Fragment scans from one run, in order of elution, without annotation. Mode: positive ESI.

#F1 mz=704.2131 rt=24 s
mz 145.050; int 5,
mz 163.060; int 14,
mz 325.113; int 5,
mz 353.092; int 5,
mz 362.096; int 33,
mz 365.105; int 100,
mz 366.108; int 6

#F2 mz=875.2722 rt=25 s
mz 353.091; int 5,
mz 362.097; int 100,
mz 363.098; int 8,
mz 533.153; int 12,
mz 533.654; int 6

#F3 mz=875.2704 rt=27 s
mz 353.092; int 5,
mz 362.097; int 100,
mz 363.098; int 7,
mz 533.154; int 11,
mz 533.654; int 6

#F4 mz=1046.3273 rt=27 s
mz 325.112; int 5,
mz 362.096; int 100,
mz 363.099; int 12,
mz 365.106; int 13,
mz 533.153; int 42,
mz 533.656; int 19,
mz 534.160; int 5

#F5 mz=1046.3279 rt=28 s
mz 163.059; int 5,
mz 325.112; int 6,
mz 343.123; int 4,
mz 362.096; int 100,
mz 363.098; int 10,
mz 365.105; int 10,
mz 533.154; int 42,
mz 533.656; int 16,
mz 534.159; int 5

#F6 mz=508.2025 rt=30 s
mz 120.081; int 100,
mz 121.085; int 4,
mz 131.050; int 4,
mz 145.048; int 4,
mz 149.058; int 6,
mz 166.086; int 49,
mz 167.092; int 5,
mz 365.105; int 9

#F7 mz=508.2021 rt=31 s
mz 120.081; int 91,
mz 121.084; int 10,
mz 149.060; int 17,
mz 166.086; int 100,
mz 167.087; int 9,
mz 365.106; int 17

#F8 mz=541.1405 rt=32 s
mz 174.970; int 14,
mz 216.977; int 24,
mz 277.002; int 100,
mz 278.005; int 20,
mz 288.997; int 14,
mz 337.028; int 23,
mz 349.022; int 17,
mz 352.075; int 14,
mz 379.031; int 43,
mz 397.041; int 37

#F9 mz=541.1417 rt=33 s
mz 145.050; int 18,
mz 234.988; int 17,
mz 271.044; int 19,
mz 276.999; int 100,
mz 277.999; int 12,
mz 295.014; int 22,
mz 337.016; int 19,
mz 349.016; int 18,
mz 379.033; int 48,
mz 397.042; int 27

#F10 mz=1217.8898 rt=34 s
mz 343.125; int 11,
mz 362.096; int 100,
mz 363.097; int 11,
mz 365.106; int 11,
mz 533.153; int 83,
mz 533.654; int 39,
mz 534.156; int 13,
mz 704.209; int 9,
mz 704.712; int 7,
mz 876.294; int 6

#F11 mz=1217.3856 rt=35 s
mz 325.113; int 5,
mz 343.123; int 6,
mz 362.097; int 100,
mz 363.104; int 6,
mz 365.104; int 9,
mz 533.154; int 83,
mz 533.655; int 29,
mz 534.155; int 14,
mz 704.219; int 8,
mz 704.708; int 9

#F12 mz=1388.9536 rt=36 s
mz 325.112; int 19,
mz 343.121; int 28,
mz 360.148; int 29,
mz 362.098; int 75,
mz 365.106; int 86,
mz 533.155; int 100,
mz 533.657; int 41,
mz 534.159; int 20,
mz 704.211; int 30,
mz 707.219; int 16

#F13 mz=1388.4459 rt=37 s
mz 325.113; int 20,
mz 343.123; int 26,
mz 360.150; int 17,
mz 362.097; int 64,
mz 365.104; int 97,
mz 533.156; int 100,
mz 533.658; int 40,
mz 534.160; int 19,
mz 704.210; int 25,
mz 704.711; int 16

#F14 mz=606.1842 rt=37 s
mz 182.037; int 12,
mz 264.071; int 75,
mz 281.064; int 9,
mz 321.052; int 10,
mz 344.084; int 9,
mz 353.090; int 38,
mz 362.097; int 100,
mz 363.102; int 17,
mz 365.105; int 20,
mz 435.128; int 15

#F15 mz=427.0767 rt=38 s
mz 98.973; int 9,
mz 134.994; int 14,
mz 170.997; int 17,
mz 185.017; int 10,
mz 189.008; int 18,
mz 195.015; int 10,
mz 201.011; int 9,
mz 219.020; int 15,
mz 261.029; int 44,
mz 279.039; int 100

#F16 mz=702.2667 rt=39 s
mz 145.050; int 10,
mz 163.060; int 26,
mz 272.066; int 8,
mz 281.069; int 7,
mz 325.114; int 11,
mz 353.091; int 20,
mz 362.096; int 100,
mz 363.098; int 6,
mz 365.106; int 12

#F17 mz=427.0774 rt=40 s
mz 140.986; int 12,
mz 189.008; int 21,
mz 213.009; int 21,
mz 219.016; int 21,
mz 237.031; int 15,
mz 261.029; int 60,
mz 279.038; int 100,
mz 297.049; int 14,
mz 307.030; int 16,
mz 321.049; int 12

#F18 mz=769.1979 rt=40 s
mz 261.026; int 15,
mz 279.038; int 61,
mz 321.047; int 50,
mz 365.112; int 15,
mz 427.077; int 47,
mz 441.101; int 11,
mz 483.102; int 100,
mz 484.104; int 12,
mz 603.145; int 43,
mz 604.139; int 19

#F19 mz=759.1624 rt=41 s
mz 261.030; int 23,
mz 279.039; int 43,
mz 321.049; int 77,
mz 417.049; int 45,
mz 435.053; int 43,
mz 483.102; int 100,
mz 484.108; int 12,
mz 543.122; int 13,
mz 603.146; int 59,
mz 604.148; int 12

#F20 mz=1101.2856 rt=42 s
mz 365.115; int 9,
mz 417.043; int 14,
mz 419.038; int 9,
mz 435.054; int 19,
mz 483.102; int 30,
mz 603.146; int 100,
mz 604.146; int 18,
mz 723.184; int 18,
mz 759.164; int 43,
mz 761.166; int 18

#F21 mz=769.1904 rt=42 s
mz 261.029; int 30,
mz 279.038; int 24,
mz 321.052; int 26,
mz 322.055; int 10,
mz 365.110; int 21,
mz 393.067; int 15,
mz 427.077; int 36,
mz 483.103; int 100,
mz 484.105; int 13,
mz 603.149; int 35

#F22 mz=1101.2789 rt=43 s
mz 321.046; int 13,
mz 417.056; int 14,
mz 435.057; int 21,
mz 437.054; int 9,
mz 483.102; int 23,
mz 603.143; int 100,
mz 604.153; int 13,
mz 723.194; int 19,
mz 759.163; int 50,
mz 761.168; int 15

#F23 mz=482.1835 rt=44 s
mz 91.038; int 9,
mz 140.068; int 100,
mz 211.016; int 7,
mz 261.028; int 13,
mz 264.070; int 7,
mz 279.043; int 7,
mz 301.998; int 8,
mz 310.007; int 7,
mz 353.085; int 9,
mz 365.116; int 15

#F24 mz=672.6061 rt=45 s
mz 191.035; int 18,
mz 200.046; int 11,
mz 261.028; int 22,
mz 263.065; int 36,
mz 272.064; int 35,
mz 281.073; int 17,
mz 353.089; int 40,
mz 362.098; int 100,
mz 364.099; int 12,
mz 381.063; int 12

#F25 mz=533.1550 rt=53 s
mz 182.031; int 33,
mz 191.038; int 38,
mz 200.045; int 27,
mz 263.061; int 26,
mz 272.064; int 44,
mz 279.040; int 15,
mz 281.070; int 25,
mz 321.047; int 26,
mz 353.089; int 60,
mz 362.096; int 100

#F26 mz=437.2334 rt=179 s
mz 116.991; int 7,
mz 186.919; int 7,
mz 206.985; int 10,
mz 233.027; int 7,
mz 243.018; int 7,
mz 262.986; int 8,
mz 291.862; int 8,
mz 296.914; int 7,
mz 328.862; int 7,
mz 437.235; int 100

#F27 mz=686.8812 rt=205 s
mz 119.082; int 57,
mz 183.150; int 48,
mz 195.076; int 40,
mz 211.144; int 58,
mz 230.114; int 100,
mz 252.111; int 46,
mz 282.180; int 31,
mz 365.204; int 35,
mz 413.732; int 25,
mz 572.332; int 36

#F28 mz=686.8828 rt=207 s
mz 119.082; int 68,
mz 183.149; int 75,
mz 195.077; int 38,
mz 211.144; int 49,
mz 230.115; int 100,
mz 252.110; int 39,
mz 282.181; int 40,
mz 365.204; int 42,
mz 448.231; int 36,
mz 572.331; int 29

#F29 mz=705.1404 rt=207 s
mz 119.081; int 8,
mz 183.147; int 17,
mz 229.154; int 100,
mz 230.159; int 15,
mz 522.178; int 7,
mz 588.001; int 7,
mz 644.029; int 13,
mz 656.323; int 7,
mz 692.383; int 7,
mz 693.403; int 7

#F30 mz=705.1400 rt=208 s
mz 157.105; int 14,
mz 183.148; int 7,
mz 217.078; int 8,
mz 229.154; int 100,
mz 230.158; int 23,
mz 314.132; int 8,
mz 487.014; int 7,
mz 644.018; int 10,
mz 645.019; int 8,
mz 670.354; int 7

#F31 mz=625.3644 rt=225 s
mz 455.987; int 5,
mz 477.988; int 8,
mz 540.007; int 11,
mz 541.006; int 6,
mz 558.016; int 5,
mz 622.028; int 100,
mz 623.031; int 28

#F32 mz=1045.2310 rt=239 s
mz 243.109; int 100,
mz 280.168; int 39,
mz 372.152; int 48,
mz 426.233; int 54,
mz 448.227; int 44,
mz 485.232; int 80,
mz 644.831; int 51,
mz 784.943; int 43,
mz 785.449; int 71,
mz 862.479; int 52

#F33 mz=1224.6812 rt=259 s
mz 200.102; int 49,
mz 313.188; int 100,
mz 409.244; int 34,
mz 426.269; int 40,
mz 539.354; int 21,
mz 784.946; int 24,
mz 785.446; int 20,
mz 862.477; int 35,
mz 1143.650; int 23,
mz 1224.699; int 52

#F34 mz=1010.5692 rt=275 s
mz 197.129; int 84,
mz 205.120; int 53,
mz 211.143; int 58,
mz 280.166; int 67,
mz 325.189; int 100,
mz 396.225; int 83,
mz 426.237; int 58,
mz 448.230; int 71,
mz 509.309; int 71,
mz 622.392; int 65

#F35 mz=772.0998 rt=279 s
mz 110.072; int 7,
mz 120.081; int 9,
mz 217.097; int 8,
mz 226.119; int 21,
mz 229.155; int 100,
mz 230.159; int 12,
mz 263.101; int 7,
mz 339.201; int 15,
mz 488.213; int 7,
mz 601.299; int 7

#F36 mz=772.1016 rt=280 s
mz 110.072; int 9,
mz 120.079; int 6,
mz 226.119; int 32,
mz 226.156; int 6,
mz 229.155; int 100,
mz 230.161; int 9,
mz 235.108; int 9,
mz 263.103; int 6,
mz 339.204; int 12,
mz 488.214; int 6

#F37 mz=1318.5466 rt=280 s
mz 300.174; int 70,
mz 354.174; int 58,
mz 369.194; int 63,
mz 387.205; int 53,
mz 468.262; int 48,
mz 572.331; int 48,
mz 784.944; int 61,
mz 862.474; int 62,
mz 1143.654; int 100,
mz 1144.663; int 64

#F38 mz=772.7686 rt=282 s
mz 110.072; int 23,
mz 120.080; int 11,
mz 129.103; int 12,
mz 183.150; int 15,
mz 226.121; int 45,
mz 226.150; int 9,
mz 229.154; int 100,
mz 235.104; int 11,
mz 339.202; int 13,
mz 507.222; int 9

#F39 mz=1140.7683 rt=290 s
mz 183.150; int 27,
mz 226.120; int 100,
mz 323.173; int 27,
mz 354.179; int 27,
mz 355.235; int 27,
mz 436.255; int 36,
mz 511.288; int 38,
mz 624.370; int 53,
mz 697.369; int 26,
mz 1051.603; int 41

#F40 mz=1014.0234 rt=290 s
mz 183.151; int 42,
mz 211.145; int 23,
mz 226.118; int 100,
mz 323.172; int 38,
mz 354.178; int 45,
mz 436.255; int 36,
mz 511.290; int 36,
mz 598.302; int 25,
mz 624.374; int 33,
mz 862.477; int 23

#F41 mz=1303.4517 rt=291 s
mz 211.146; int 48,
mz 226.120; int 100,
mz 309.156; int 48,
mz 323.173; int 57,
mz 355.234; int 52,
mz 511.286; int 98,
mz 624.376; int 94,
mz 1051.595; int 90,
mz 1052.597; int 54,
mz 1143.654; int 66

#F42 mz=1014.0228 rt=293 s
mz 183.148; int 26,
mz 226.118; int 100,
mz 286.180; int 22,
mz 298.176; int 24,
mz 323.174; int 24,
mz 327.167; int 25,
mz 354.175; int 44,
mz 355.235; int 34,
mz 436.257; int 21,
mz 440.250; int 21

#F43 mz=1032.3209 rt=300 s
mz 110.072; int 16,
mz 183.147; int 39,
mz 199.141; int 18,
mz 211.143; int 27,
mz 226.119; int 100,
mz 257.124; int 21,
mz 436.258; int 37,
mz 458.260; int 18,
mz 533.311; int 22,
mz 624.379; int 24

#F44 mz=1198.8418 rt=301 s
mz 226.118; int 91,
mz 323.172; int 38,
mz 327.166; int 32,
mz 436.254; int 42,
mz 469.278; int 34,
mz 511.287; int 23,
mz 624.372; int 27,
mz 640.381; int 23,
mz 687.382; int 100,
mz 687.876; int 50

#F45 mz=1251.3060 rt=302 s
mz 211.139; int 19,
mz 226.117; int 30,
mz 323.173; int 20,
mz 324.173; int 12,
mz 341.185; int 11,
mz 408.257; int 13,
mz 438.235; int 100,
mz 439.236; int 22,
mz 511.289; int 13,
mz 624.360; int 16

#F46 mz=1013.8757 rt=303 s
mz 115.087; int 25,
mz 183.147; int 44,
mz 211.144; int 55,
mz 226.118; int 100,
mz 323.171; int 34,
mz 354.178; int 30,
mz 436.257; int 41,
mz 511.292; int 30,
mz 624.372; int 31,
mz 640.370; int 28

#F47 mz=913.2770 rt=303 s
mz 110.073; int 19,
mz 169.131; int 21,
mz 183.148; int 43,
mz 197.129; int 23,
mz 198.122; int 18,
mz 226.120; int 100,
mz 323.167; int 27,
mz 354.180; int 27,
mz 624.369; int 29,
mz 640.378; int 20

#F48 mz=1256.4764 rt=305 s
mz 183.150; int 35,
mz 211.143; int 26,
mz 226.117; int 100,
mz 323.170; int 20,
mz 339.197; int 23,
mz 436.252; int 37,
mz 511.287; int 21,
mz 785.460; int 21,
mz 1078.930; int 22,
mz 1143.652; int 21

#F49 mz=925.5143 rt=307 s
mz 110.072; int 20,
mz 115.086; int 21,
mz 181.098; int 20,
mz 183.150; int 25,
mz 198.123; int 44,
mz 211.143; int 47,
mz 226.119; int 100,
mz 323.172; int 18,
mz 436.250; int 21,
mz 753.427; int 18

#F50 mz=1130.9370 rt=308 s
mz 183.150; int 36,
mz 198.123; int 21,
mz 211.144; int 27,
mz 226.118; int 100,
mz 323.171; int 27,
mz 327.166; int 22,
mz 436.253; int 21,
mz 511.288; int 26,
mz 598.301; int 20,
mz 624.361; int 32

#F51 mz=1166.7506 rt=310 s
mz 183.149; int 70,
mz 211.147; int 40,
mz 226.117; int 100,
mz 227.122; int 32,
mz 327.164; int 32,
mz 436.257; int 39,
mz 598.305; int 33,
mz 624.373; int 39,
mz 640.378; int 25,
mz 946.541; int 27

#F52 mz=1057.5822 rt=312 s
mz 183.149; int 44,
mz 198.124; int 25,
mz 203.122; int 43,
mz 211.143; int 31,
mz 226.119; int 100,
mz 226.154; int 26,
mz 231.114; int 24,
mz 354.176; int 24,
mz 598.305; int 25,
mz 624.372; int 30

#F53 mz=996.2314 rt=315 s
mz 183.150; int 54,
mz 211.143; int 44,
mz 226.117; int 100,
mz 268.130; int 32,
mz 286.141; int 40,
mz 323.167; int 27,
mz 354.179; int 41,
mz 381.214; int 25,
mz 436.258; int 26,
mz 624.376; int 24

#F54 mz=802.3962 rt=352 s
mz 134.060; int 5,
mz 220.037; int 16,
mz 221.040; int 4,
mz 250.055; int 7,
mz 337.273; int 100,
mz 338.279; int 22,
mz 430.106; int 4,
mz 466.133; int 8,
mz 556.298; int 7,
mz 557.308; int 4

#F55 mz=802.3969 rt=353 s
mz 152.069; int 7,
mz 220.037; int 39,
mz 221.040; int 5,
mz 337.274; int 100,
mz 338.277; int 18,
mz 350.143; int 6,
mz 437.191; int 9,
mz 466.123; int 7,
mz 478.057; int 5,
mz 556.292; int 10

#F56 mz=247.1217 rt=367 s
mz 123.016; int 5,
mz 134.110; int 5,
mz 149.011; int 7,
mz 171.000; int 5,
mz 176.096; int 7,
mz 190.152; int 7,
mz 195.124; int 5,
mz 211.100; int 20,
mz 229.113; int 33,
mz 247.120; int 100

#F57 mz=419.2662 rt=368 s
mz 211.100; int 24,
mz 229.110; int 27,
mz 230.111; int 4,
mz 247.122; int 80,
mz 248.128; int 6,
mz 265.132; int 100,
mz 266.135; int 8,
mz 283.143; int 12,
mz 401.262; int 5,
mz 419.266; int 5

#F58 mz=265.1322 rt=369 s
mz 83.984; int 3,
mz 143.035; int 3,
mz 165.014; int 3,
mz 211.103; int 15,
mz 229.112; int 26,
mz 230.123; int 5,
mz 232.106; int 4,
mz 247.121; int 67,
mz 248.127; int 10,
mz 265.132; int 100

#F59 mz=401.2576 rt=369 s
mz 177.055; int 6,
mz 211.098; int 17,
mz 229.110; int 27,
mz 247.120; int 92,
mz 248.123; int 7,
mz 249.150; int 10,
mz 265.132; int 100,
mz 266.133; int 8,
mz 283.142; int 7,
mz 399.312; int 7

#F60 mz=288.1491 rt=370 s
mz 110.107; int 10,
mz 203.016; int 8,
mz 211.103; int 19,
mz 218.118; int 9,
mz 229.110; int 8,
mz 247.121; int 81,
mz 248.126; int 18,
mz 250.042; int 8,
mz 265.134; int 100,
mz 283.138; int 22

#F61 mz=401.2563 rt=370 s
mz 185.029; int 8,
mz 229.111; int 16,
mz 247.121; int 100,
mz 249.122; int 7,
mz 249.149; int 7,
mz 265.135; int 81,
mz 283.141; int 14,
mz 294.964; int 8,
mz 297.178; int 7,
mz 382.855; int 8

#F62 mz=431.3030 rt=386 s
mz 131.003; int 35,
mz 149.012; int 47,
mz 167.023; int 50,
mz 203.115; int 46,
mz 223.049; int 100,
mz 275.154; int 79,
mz 293.162; int 35,
mz 294.195; int 36,
mz 331.177; int 68,
mz 349.189; int 86

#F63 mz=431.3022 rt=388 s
mz 112.029; int 33,
mz 131.002; int 33,
mz 149.012; int 37,
mz 167.022; int 39,
mz 203.111; int 34,
mz 223.049; int 100,
mz 275.152; int 91,
mz 293.164; int 37,
mz 331.181; int 71,
mz 349.191; int 75

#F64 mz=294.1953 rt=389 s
mz 98.977; int 10,
mz 131.002; int 37,
mz 149.012; int 28,
mz 167.024; int 56,
mz 223.048; int 26,
mz 239.130; int 40,
mz 257.144; int 45,
mz 257.208; int 9,
mz 275.154; int 100,
mz 276.161; int 19

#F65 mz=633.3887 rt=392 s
mz 257.145; int 22,
mz 275.152; int 100,
mz 276.154; int 15,
mz 293.161; int 60,
mz 331.179; int 31,
mz 349.192; int 18,
mz 359.172; int 50,
mz 360.172; int 15,
mz 377.182; int 40,
mz 495.331; int 15

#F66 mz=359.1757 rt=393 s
mz 223.057; int 6,
mz 238.107; int 5,
mz 239.134; int 14,
mz 240.133; int 12,
mz 257.142; int 25,
mz 275.152; int 100,
mz 276.154; int 12,
mz 293.163; int 17,
mz 339.239; int 6,
mz 346.201; int 7

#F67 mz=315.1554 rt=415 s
mz 149.057; int 6,
mz 239.130; int 24,
mz 257.143; int 36,
mz 258.143; int 5,
mz 271.099; int 7,
mz 275.152; int 100,
mz 276.158; int 11,
mz 291.123; int 6,
mz 293.164; int 44,
mz 311.172; int 4

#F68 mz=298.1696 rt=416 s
mz 110.975; int 4,
mz 239.132; int 14,
mz 257.144; int 18,
mz 258.140; int 5,
mz 275.154; int 100,
mz 276.150; int 7,
mz 277.187; int 12,
mz 293.165; int 27

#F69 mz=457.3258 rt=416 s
mz 239.131; int 17,
mz 257.142; int 30,
mz 258.148; int 4,
mz 275.153; int 100,
mz 276.157; int 14,
mz 293.164; int 37,
mz 311.174; int 5

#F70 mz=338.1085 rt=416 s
mz 251.072; int 14,
mz 255.106; int 19,
mz 257.143; int 23,
mz 269.087; int 25,
mz 271.102; int 50,
mz 275.154; int 100,
mz 276.161; int 14,
mz 291.126; int 80,
mz 293.169; int 24,
mz 309.137; int 41

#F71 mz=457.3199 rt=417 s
mz 239.132; int 17,
mz 257.143; int 24,
mz 275.153; int 100,
mz 276.157; int 13,
mz 277.189; int 4,
mz 293.163; int 40,
mz 294.168; int 6

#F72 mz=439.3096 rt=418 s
mz 239.133; int 16,
mz 257.142; int 28,
mz 275.154; int 100,
mz 276.156; int 12,
mz 293.162; int 39,
mz 294.166; int 5,
mz 311.172; int 5

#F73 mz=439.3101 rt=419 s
mz 239.132; int 17,
mz 257.142; int 23,
mz 275.152; int 100,
mz 276.158; int 15,
mz 293.163; int 43

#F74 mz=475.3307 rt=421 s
mz 239.132; int 13,
mz 257.142; int 34,
mz 275.154; int 100,
mz 276.155; int 6,
mz 293.164; int 42,
mz 311.170; int 6,
mz 457.316; int 5

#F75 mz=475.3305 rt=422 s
mz 239.130; int 13,
mz 257.142; int 35,
mz 258.148; int 7,
mz 275.153; int 100,
mz 275.213; int 4,
mz 276.157; int 13,
mz 293.163; int 45,
mz 311.174; int 9

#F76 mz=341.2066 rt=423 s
mz 118.966; int 10,
mz 131.001; int 11,
mz 189.011; int 17,
mz 239.131; int 24,
mz 257.142; int 29,
mz 275.154; int 100,
mz 276.156; int 19,
mz 293.162; int 51,
mz 294.171; int 12,
mz 341.207; int 29

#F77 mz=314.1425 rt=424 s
mz 105.036; int 6,
mz 165.129; int 5,
mz 239.133; int 23,
mz 257.143; int 12,
mz 271.098; int 6,
mz 275.153; int 100,
mz 276.158; int 7,
mz 277.193; int 5,
mz 293.163; int 35,
mz 311.174; int 7

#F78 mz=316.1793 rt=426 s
mz 95.098; int 5,
mz 149.063; int 13,
mz 239.131; int 23,
mz 257.143; int 18,
mz 275.153; int 100,
mz 275.213; int 5,
mz 276.156; int 18,
mz 277.160; int 4,
mz 293.163; int 60,
mz 316.181; int 6

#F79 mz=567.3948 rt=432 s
mz 267.163; int 26,
mz 284.164; int 16,
mz 285.174; int 30,
mz 301.168; int 42,
mz 303.185; int 100,
mz 304.186; int 25,
mz 321.194; int 25,
mz 341.206; int 10,
mz 359.214; int 11,
mz 567.395; int 28

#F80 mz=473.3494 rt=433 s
mz 149.012; int 31,
mz 167.024; int 38,
mz 217.128; int 49,
mz 223.049; int 94,
mz 267.163; int 31,
mz 285.174; int 33,
mz 303.186; int 100,
mz 322.227; int 58,
mz 359.211; int 80,
mz 377.219; int 49

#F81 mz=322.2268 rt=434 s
mz 112.031; int 12,
mz 131.001; int 31,
mz 149.014; int 19,
mz 167.021; int 26,
mz 223.048; int 16,
mz 267.164; int 34,
mz 268.164; int 9,
mz 285.174; int 26,
mz 303.186; int 100,
mz 304.186; int 17

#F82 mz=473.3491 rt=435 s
mz 131.002; int 26,
mz 167.024; int 31,
mz 217.128; int 47,
mz 223.049; int 80,
mz 285.173; int 34,
mz 303.185; int 100,
mz 322.226; int 42,
mz 322.726; int 22,
mz 359.211; int 65,
mz 377.220; int 42

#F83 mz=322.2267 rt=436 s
mz 109.104; int 13,
mz 131.005; int 45,
mz 149.014; int 29,
mz 167.025; int 25,
mz 223.049; int 15,
mz 267.165; int 18,
mz 285.176; int 40,
mz 285.246; int 16,
mz 303.185; int 100,
mz 304.188; int 31

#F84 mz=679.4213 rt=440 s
mz 267.161; int 16,
mz 285.173; int 22,
mz 303.184; int 100,
mz 304.186; int 12,
mz 321.194; int 13,
mz 341.199; int 29,
mz 359.211; int 30,
mz 375.246; int 21,
mz 377.175; int 13,
mz 569.407; int 22

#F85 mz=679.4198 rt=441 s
mz 285.178; int 34,
mz 303.184; int 100,
mz 304.188; int 18,
mz 315.165; int 13,
mz 321.199; int 24,
mz 341.202; int 23,
mz 359.210; int 92,
mz 375.250; int 26,
mz 377.221; int 15,
mz 569.408; int 27

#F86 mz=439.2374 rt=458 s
mz 319.198; int 34,
mz 320.197; int 5,
mz 337.206; int 100,
mz 338.209; int 27,
mz 339.214; int 4,
mz 340.320; int 5,
mz 355.218; int 16,
mz 356.225; int 7

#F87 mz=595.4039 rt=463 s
mz 317.179; int 84,
mz 318.181; int 19,
mz 335.190; int 100,
mz 336.194; int 14

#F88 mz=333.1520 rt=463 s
mz 128.962; int 22,
mz 130.998; int 20,
mz 167.002; int 21,
mz 189.006; int 27,
mz 190.995; int 21,
mz 241.055; int 31,
mz 283.123; int 22,
mz 317.180; int 100,
mz 331.139; int 24,
mz 333.154; int 34

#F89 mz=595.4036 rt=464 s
mz 301.200; int 4,
mz 317.180; int 88,
mz 318.184; int 20,
mz 335.191; int 100,
mz 336.193; int 20,
mz 337.190; int 5,
mz 339.293; int 4

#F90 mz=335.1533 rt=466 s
mz 140.986; int 19,
mz 144.997; int 17,
mz 149.012; int 15,
mz 185.014; int 25,
mz 191.006; int 17,
mz 201.002; int 16,
mz 317.181; int 100,
mz 318.183; int 15,
mz 331.132; int 15,
mz 333.148; int 15

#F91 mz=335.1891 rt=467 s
mz 140.984; int 24,
mz 148.988; int 13,
mz 149.010; int 15,
mz 155.000; int 16,
mz 170.997; int 19,
mz 174.993; int 16,
mz 189.006; int 21,
mz 317.181; int 100,
mz 318.183; int 19,
mz 335.189; int 87

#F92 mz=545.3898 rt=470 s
mz 261.129; int 5,
mz 317.177; int 72,
mz 318.179; int 12,
mz 335.190; int 100,
mz 336.194; int 13,
mz 337.199; int 4

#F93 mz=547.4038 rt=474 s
mz 293.178; int 21,
mz 294.181; int 6,
mz 311.190; int 100,
mz 312.194; int 18,
mz 329.200; int 84,
mz 330.206; int 15

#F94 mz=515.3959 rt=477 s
mz 131.003; int 28,
mz 223.050; int 60,
mz 231.143; int 76,
mz 313.208; int 39,
mz 331.217; int 100,
mz 349.227; int 25,
mz 350.259; int 80,
mz 350.760; int 31,
mz 387.242; int 75,
mz 405.254; int 33

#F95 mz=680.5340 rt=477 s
mz 231.143; int 6,
mz 350.257; int 24,
mz 350.759; int 10,
mz 353.267; int 100,
mz 354.269; int 9

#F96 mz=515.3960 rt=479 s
mz 149.012; int 38,
mz 223.050; int 58,
mz 231.141; int 74,
mz 295.193; int 31,
mz 313.206; int 62,
mz 331.216; int 100,
mz 350.257; int 96,
mz 350.758; int 55,
mz 387.244; int 65,
mz 405.252; int 37

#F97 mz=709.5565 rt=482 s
mz 184.073; int 24,
mz 353.267; int 100,
mz 354.269; int 15,
mz 377.257; int 4,
mz 379.283; int 65,
mz 380.291; int 15

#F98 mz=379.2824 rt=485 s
mz 105.032; int 6,
mz 140.986; int 6,
mz 155.011; int 5,
mz 187.009; int 6,
mz 232.042; int 6,
mz 243.056; int 7,
mz 267.056; int 8,
mz 336.167; int 8,
mz 337.163; int 11,
mz 379.285; int 100

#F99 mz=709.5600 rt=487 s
mz 184.074; int 5,
mz 353.267; int 44,
mz 354.273; int 9,
mz 379.283; int 100,
mz 380.287; int 24

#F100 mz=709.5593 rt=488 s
mz 184.073; int 5,
mz 353.268; int 39,
mz 354.269; int 8,
mz 379.282; int 100,
mz 380.286; int 21,
mz 381.290; int 5

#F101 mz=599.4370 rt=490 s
mz 319.195; int 32,
mz 320.198; int 5,
mz 337.206; int 100,
mz 338.210; int 29,
mz 355.217; int 18

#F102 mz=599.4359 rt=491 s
mz 319.196; int 32,
mz 320.203; int 5,
mz 337.206; int 100,
mz 338.208; int 16,
mz 355.214; int 19

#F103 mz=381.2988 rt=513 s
mz 131.001; int 39,
mz 142.998; int 41,
mz 167.037; int 51,
mz 170.996; int 63,
mz 174.991; int 66,
mz 176.985; int 41,
mz 185.010; int 97,
mz 189.006; int 100,
mz 191.001; int 39,
mz 203.022; int 47

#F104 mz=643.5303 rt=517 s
mz 155.019; int 8,
mz 184.074; int 17,
mz 272.145; int 6,
mz 327.230; int 5,
mz 339.222; int 7,
mz 341.301; int 5,
mz 419.248; int 6,
mz 641.433; int 30,
mz 641.930; int 8,
mz 643.530; int 100

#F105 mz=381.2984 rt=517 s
mz 131.001; int 32,
mz 170.995; int 47,
mz 171.030; int 35,
mz 174.991; int 65,
mz 181.054; int 30,
mz 185.011; int 100,
mz 189.008; int 78,
mz 199.026; int 38,
mz 203.022; int 30,
mz 381.299; int 41

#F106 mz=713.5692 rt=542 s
mz 293.282; int 12,
mz 337.282; int 15,
mz 338.276; int 11,
mz 409.337; int 11,
mz 411.352; int 9,
mz 479.192; int 8,
mz 575.518; int 11,
mz 577.512; int 9,
mz 680.459; int 8,
mz 713.573; int 100

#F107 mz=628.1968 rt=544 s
mz 223.065; int 21,
mz 224.066; int 19,
mz 225.044; int 34,
mz 281.054; int 21,
mz 285.011; int 26,
mz 287.009; int 19,
mz 299.063; int 46,
mz 355.071; int 100,
mz 356.075; int 19,
mz 359.026; int 29

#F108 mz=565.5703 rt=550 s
mz 145.104; int 16,
mz 173.136; int 10,
mz 189.122; int 9,
mz 282.281; int 75,
mz 283.286; int 17,
mz 299.310; int 22,
mz 309.326; int 18,
mz 310.314; int 100,
mz 311.314; int 23,
mz 327.337; int 18

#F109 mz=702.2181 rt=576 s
mz 184.074; int 100,
mz 223.064; int 32,
mz 225.047; int 22,
mz 285.011; int 18,
mz 299.061; int 47,
mz 339.290; int 25,
mz 355.074; int 33,
mz 356.072; int 31,
mz 357.067; int 16,
mz 359.026; int 39

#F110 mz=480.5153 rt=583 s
mz 157.056; int 5,
mz 195.056; int 4,
mz 197.047; int 5,
mz 229.239; int 5,
mz 252.270; int 8,
mz 256.265; int 27,
mz 264.266; int 15,
mz 267.091; int 4,
mz 282.281; int 7,
mz 480.518; int 100

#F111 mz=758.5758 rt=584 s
mz 184.074; int 100,
mz 185.077; int 7,
mz 756.486; int 17,
mz 757.001; int 18

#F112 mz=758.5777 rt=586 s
mz 184.074; int 100,
mz 185.081; int 10,
mz 756.486; int 31,
mz 756.998; int 22,
mz 758.579; int 10

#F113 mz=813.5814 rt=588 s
mz 175.134; int 39,
mz 184.072; int 100,
mz 389.250; int 29,
mz 447.298; int 60,
mz 505.331; int 46,
mz 563.379; int 34,
mz 621.426; int 36,
mz 679.460; int 34,
mz 737.509; int 29,
mz 795.539; int 33

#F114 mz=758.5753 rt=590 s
mz 124.996; int 5,
mz 184.074; int 100,
mz 185.083; int 4,
mz 756.495; int 13,
mz 756.989; int 13

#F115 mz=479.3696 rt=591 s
mz 111.084; int 60,
mz 161.005; int 62,
mz 187.012; int 57,
mz 208.048; int 55,
mz 208.090; int 84,
mz 228.236; int 97,
mz 239.225; int 67,
mz 256.266; int 100,
mz 307.111; int 54

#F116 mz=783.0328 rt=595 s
mz 115.075; int 9,
mz 184.074; int 100,
mz 185.078; int 8,
mz 200.122; int 8,
mz 215.166; int 11,
mz 417.249; int 18,
mz 533.326; int 11,
mz 535.333; int 10,
mz 591.373; int 17,
mz 765.508; int 9

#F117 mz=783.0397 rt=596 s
mz 87.046; int 8,
mz 117.090; int 15,
mz 175.131; int 10,
mz 184.074; int 100,
mz 341.189; int 9,
mz 475.287; int 20,
mz 534.344; int 8,
mz 591.367; int 8,
mz 649.408; int 10,
mz 705.455; int 7

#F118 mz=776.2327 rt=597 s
mz 223.063; int 44,
mz 225.041; int 24,
mz 299.062; int 63,
mz 341.018; int 28,
mz 355.071; int 100,
mz 356.069; int 48,
mz 357.070; int 35,
mz 359.030; int 40,
mz 371.104; int 29,
mz 429.088; int 23

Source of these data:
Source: Homo sapiens
MS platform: maXis
Run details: method: positive ESI, C18 RP-UPLC, maXis Impact, 5 uL injection; material: breast milk; extract: methanol-water (4:1); clinical group: healthy
Accession: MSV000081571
